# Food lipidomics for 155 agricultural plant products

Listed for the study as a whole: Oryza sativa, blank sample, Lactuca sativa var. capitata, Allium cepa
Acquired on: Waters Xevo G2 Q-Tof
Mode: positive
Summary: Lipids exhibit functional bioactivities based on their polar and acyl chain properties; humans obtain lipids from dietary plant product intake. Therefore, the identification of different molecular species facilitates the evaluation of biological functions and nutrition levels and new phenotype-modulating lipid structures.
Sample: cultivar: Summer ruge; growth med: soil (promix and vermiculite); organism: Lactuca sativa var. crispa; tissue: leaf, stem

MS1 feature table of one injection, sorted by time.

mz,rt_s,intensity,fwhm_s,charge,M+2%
602.425,114,5.8e2,3,-,-
634.421,114,4.9e2,2,-,-
856.556,114,3.8e2,2,-,-
600.407,114,6.0e2,4,-,-
167.031,114,4.4e2,1,-,-
344.320,114,4.3e2,1,-,-
170.129,114,6.4e2,9,-,-
344.314,114,5.6e2,4,-,-
363.307,114,3.7e2,2,-,-
181.125,115,4.8e2,4,-,-
454.291,115,1.1e3,3,-,-
459.158,115,5.7e2,2,-,-
584.423,115,4.8e2,2,-,-
144.985,115,3.3e2,7,-,-
617.430,115,3.4e2,2,-,-
617.419,116,6.6e2,5,-,-
633.415,116,5.7e2,3,-,-
712.481,116,3.2e2,6,-,-
633.430,116,4.9e2,2,-,-
243.203,117,5.6e2,2,-,-
171.148,117,4.8e2,4,-,-
616.407,117,4.7e2,2,-,-
1133.623,117,3.4e2,1,3,-
1132.952,117,6.8e2,2,1,-
144.983,117,4.6e2,2,-,-
319.282,117,4.6e2,4,-,-
676.459,117,1.3e3,3,-,-
1321.404,117,1.3e3,4,3,-
1132.940,117,4.2e2,2,3,-
993.029,117,3.8e2,2,-,-
995.310,118,9.0e2,3,2,-
275.270,118,5.8e2,2,-,-
602.421,118,5.7e2,5,1,-
391.283,118,3.3e2,2,-,-
181.123,118,7.4e2,2,-,-
376.252,118,6.2e2,2,-,-
263.230,118,5.3e2,3,-,-
994.792,118,3.5e2,2,-,-
255.233,118,3.3e2,4,-,-
1276.037,118,3.2e2,2,-,-
